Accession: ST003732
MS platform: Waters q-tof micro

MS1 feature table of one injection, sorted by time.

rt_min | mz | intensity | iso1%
8.26 | 926.813 | 2.9e3 | -
8.26 | 950.747 | 1.8e3 | -
8.27 | 936.834 | 1.9e3 | -
8.27 | 175.148 | 1.7e3 | -
8.27 | 900.743 | 1.4e3 | -
8.27 | 149.134 | 1.3e3 | -
8.27 | 895.802 | 1.3e3 | -
8.28 | 663.455 | 6.7e3 | -
8.28 | 673.590 | 9.2e3 | 45
8.28 | 689.563 | 1.7e3 | 41
8.29 | 980.864 | 7.7e3 | 82
8.29 | 338.342 | 3.7e3 | -
8.29 | 694.651 | 3.4e3 | 37
8.29 | 161.133 | 3.4e3 | -
8.29 | 970.864 | 3.2e3 | 32
8.29 | 1019.951 | 1.8e3 | 75
8.29 | 135.118 | 1.7e3 | -
8.29 | 233.226 | 1.3e3 | -
8.30 | 956.860 | 7.1e3 | -
8.30 | 952.836 | 4.1e3 | 76
8.30 | 147.117 | 2.0e3 | -
8.30 | 721.668 | 1.6e3 | -
8.30 | 699.608 | 2.8e3 | 45
8.30 | 985.823 | 2.5e3 | 63
8.31 | 840.749 | 3.1e3 | -
8.31 | 958.867 | 2.5e3 | -
8.31 | 725.617 | 1.5e3 | -
8.31 | 935.793 | 2.9e3 | -
8.31 | 839.737 | 2.9e3 | -
8.31 | 561.524 | 1.6e3 | 32
8.31 | 720.667 | 2.8e3 | -
8.32 | 840.762 | 3.8e3 | -
8.32 | 957.862 | 3.8e3 | -
8.32 | 834.791 | 6.6e3 | 67
8.32 | 1006.879 | 2.4e3 | 65
8.32 | 563.541 | 2.1e3 | -
8.32 | 747.681 | 1.5e3 | -
8.32 | 921.791 | 4.4e3 | 60
8.32 | 875.821 | 1.8e3 | -
8.32 | 751.637 | 1.4e3 | -
8.33 | 839.774 | 9.0e3 | -
8.33 | 959.806 | 8.8e3 | 74
8.33 | 995.876 | 3.2e3 | 75
8.33 | 943.836 | 2.8e3 | -
8.33 | 860.811 | 2.8e3 | -
8.33 | 862.811 | 2.1e3 | -
8.33 | 915.778 | 2.0e3 | -
8.33 | 975.779 | 6.0e3 | 67
8.33 | 746.684 | 3.3e3 | -
8.33 | 919.849 | 2.5e3 | 53
8.33 | 983.875 | 1.8e3 | -
8.33 | 897.807 | 1.5e3 | -
8.33 | 536.510 | 1.5e3 | -
8.34 | 895.774 | 1.1e4 | 65
8.34 | 911.750 | 8.5e3 | 58
8.34 | 808.776 | 7.3e3 | 53
8.34 | 836.802 | 3.0e3 | 38
8.34 | 861.807 | 2.4e3 | -
8.34 | 856.725 | 2.2e3 | -
8.34 | 813.731 | 6.9e3 | 53
8.34 | 829.708 | 4.5e3 | 58
8.34 | 537.522 | 3.4e3 | 35
8.34 | 942.847 | 2.4e3 | -
8.34 | 839.733 | 2.0e3 | -
8.34 | 791.746 | 1.9e3 | 39
8.34 | 849.803 | 1.8e3 | -
8.34 | 958.852 | 1.5e3 | -
8.34 | 535.508 | 3.3e3 | -
8.34 | 1066.917 | 2.5e3 | 74
8.34 | 911.830 | 2.1e3 | -
8.35 | 871.726 | 2.6e3 | -
8.35 | 867.807 | 1.7e3 | -
8.35 | 913.753 | 2.6e3 | -
8.35 | 509.492 | 2.3e3 | 28
8.35 | 935.805 | 1.8e3 | -
8.35 | 897.788 | 1.5e3 | 47
8.36 | 950.769 | 3.9e3 | -
8.36 | 1040.898 | 3.0e3 | 56
8.36 | 782.763 | 1.9e3 | 51
8.36 | 788.721 | 1.6e3 | -
8.36 | 1006.878 | 1.6e3 | -
8.36 | 875.811 | 1.5e3 | -
8.36 | 941.801 | 1.4e3 | -
8.36 | 885.733 | 8.6e3 | 55
8.36 | 772.697 | 1.6e3 | -
8.36 | 803.687 | 1.5e3 | -
8.36 | 907.836 | 1.3e3 | -
8.36 | 982.863 | 1.3e3 | -
8.36 | 869.759 | 9.2e3 | 65
8.36 | 855.728 | 3.7e3 | 69
8.36 | 1001.786 | 2.4e3 | 52
8.36 | 893.859 | 1.5e3 | -
8.36 | 288.926 | 1.3e3 | -
8.37 | 934.783 | 3.2e3 | -
8.37 | 787.719 | 2.9e3 | -
8.37 | 889.767 | 1.5e3 | -
8.37 | 383.368 | 1.4e3 | -
8.37 | 301.139 | 1.3e3 | -
8.37 | 1002.806 | 1.5e3 | -
8.37 | 845.750 | 1.3e3 | -
